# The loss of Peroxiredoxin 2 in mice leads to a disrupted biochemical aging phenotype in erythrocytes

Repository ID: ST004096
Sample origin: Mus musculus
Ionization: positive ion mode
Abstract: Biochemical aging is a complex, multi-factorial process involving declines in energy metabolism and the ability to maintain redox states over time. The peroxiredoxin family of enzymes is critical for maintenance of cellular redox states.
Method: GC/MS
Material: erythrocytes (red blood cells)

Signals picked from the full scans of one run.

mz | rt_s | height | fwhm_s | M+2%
118.9 | 957 | 9.8e4 | 2 | -
296.1 | 957 | 6.5e4 | 1 | -
190.6 | 958 | 1.7e5 | 2 | -
431.0 | 958 | 9.2e4 | 3 | -
430.3 | 958 | 8.2e4 | 4 | -
71.2 | 958 | 8.0e4 | 5 | -
279.3 | 958 | 9.3e4 | 3 | -
222.2 | 958 | 8.8e4 | 1 | -
163.0 | 958 | 7.5e4 | 1 | -
355.2 | 958 | 1.6e5 | 6 | -
205.0 | 958 | 1.6e5 | 4 | -
328.1 | 958 | 1.2e5 | 4 | -
149.1 | 958 | 9.5e4 | 8 | -
220.4 | 958 | 6.9e4 | 3 | -
280.4 | 959 | 1.7e5 | 1 | -
415.1 | 959 | 1.2e5 | 6 | -
297.3 | 959 | 1.1e5 | 2 | -
132.8 | 959 | 2.5e5 | 2 | -
146.1 | 959 | 8.6e4 | 4 | -
284.1 | 959 | 7.9e4 | 3 | -
223.0 | 959 | 7.6e4 | 1 | -
146.4 | 960 | 1.2e5 | 2 | -
251.1 | 960 | 9.4e4 | 2 | -
115.0 | 960 | 7.0e4 | 1 | -
134.1 | 960 | 9.8e4 | 2 | -
252.9 | 960 | 9.2e4 | 4 | -
430.1 | 960 | 1.2e5 | 6 | -
134.8 | 960 | 1.0e5 | 2 | -
72.4 | 961 | 2.5e5 | 2 | -
249.0 | 961 | 1.2e5 | 5 | -
190.2 | 961 | 9.8e4 | 3 | -
220.8 | 961 | 7.8e4 | 2 | -
295.0 | 961 | 7.0e4 | 1 | -
96.1 | 961 | 2.6e5 | 4 | -
266.2 | 961 | 9.4e4 | 2 | -
97.0 | 962 | 1.2e5 | 1 | -
145.6 | 962 | 9.2e4 | 4 | -
77.1 | 962 | 8.7e4 | 3 | -
132.2 | 962 | 8.3e4 | 2 | -
251.0 | 962 | 7.5e4 | 2 | -
339.9 | 962 | 8.4e4 | 1 | -
179.2 | 962 | 7.5e4 | 5 | -
86.7 | 962 | 6.9e4 | 2 | -
177.1 | 962 | 1.1e5 | 2 | -
344.2 | 962 | 7.8e4 | 1 | -
219.2 | 963 | 7.0e4 | 2 | -
236.9 | 963 | 6.6e4 | 3 | -
205.9 | 963 | 2.2e5 | 2 | -
131.0 | 963 | 8.6e4 | 2 | -
72.3 | 963 | 2.2e5 | 1 | -
356.1 | 963 | 8.9e4 | 2 | -
283.9 | 963 | 7.8e4 | 1 | -
490.2 | 963 | 6.6e4 | 2 | -
328.1 | 964 | 9.0e4 | 2 | -
134.2 | 964 | 8.7e4 | 3 | -
269.1 | 964 | 8.0e4 | 2 | -
103.0 | 964 | 9.5e4 | 1 | -
340.4 | 964 | 1.4e5 | 2 | -
268.1 | 964 | 9.6e4 | 2 | -
55.1 | 964 | 8.1e4 | 3 | -
119.2 | 965 | 7.3e4 | 3 | -
189.1 | 965 | 7.2e4 | 1 | -
118.8 | 965 | 8.1e4 | 3 | -
194.2 | 965 | 7.7e4 | 1 | -
195.1 | 965 | 7.9e4 | 1 | -
87.0 | 965 | 7.0e4 | 2 | -
280.4 | 966 | 2.2e5 | 4 | -
72.1 | 966 | 1.8e5 | 2 | -
264.7 | 966 | 1.5e5 | 2 | -
400.4 | 966 | 7.7e4 | 2 | -
416.1 | 966 | 6.6e4 | 3 | -
117.1 | 966 | 9.0e4 | 2 | -
133.9 | 966 | 8.0e4 | 1 | -
220.2 | 966 | 6.9e4 | 2 | -
221.2 | 966 | 1.9e5 | 5 | -
146.1 | 966 | 8.8e4 | 1 | -
325.4 | 966 | 6.9e4 | 2 | -
430.3 | 967 | 1.0e5 | 1 | -
280.0 | 967 | 1.2e5 | 2 | -
162.9 | 967 | 8.4e4 | 2 | -
96.6 | 967 | 1.6e5 | 1 | -
339.4 | 967 | 8.5e4 | 2 | -
431.1 | 967 | 8.2e4 | 1 | 24
206.2 | 968 | 3.4e5 | 3 | -
344.1 | 968 | 7.1e4 | 2 | -
430.2 | 968 | 9.9e4 | 2 | -
118.8 | 968 | 7.8e4 | 2 | -
97.0 | 968 | 1.2e5 | 4 | -
132.5 | 968 | 9.8e4 | 1 | -
210.1 | 968 | 7.0e4 | 3 | -
146.2 | 969 | 1.1e5 | 2 | -
222.0 | 969 | 7.6e4 | 1 | -
205.7 | 970 | 1.3e5 | 2 | -
340.2 | 970 | 9.6e4 | 5 | -
265.5 | 970 | 8.8e4 | 3 | -
132.8 | 970 | 2.0e5 | 2 | -
269.1 | 970 | 8.0e4 | 2 | -
220.4 | 970 | 6.5e4 | 1 | -
205.4 | 971 | 2.0e5 | 7 | -
265.0 | 971 | 1.2e5 | 2 | -
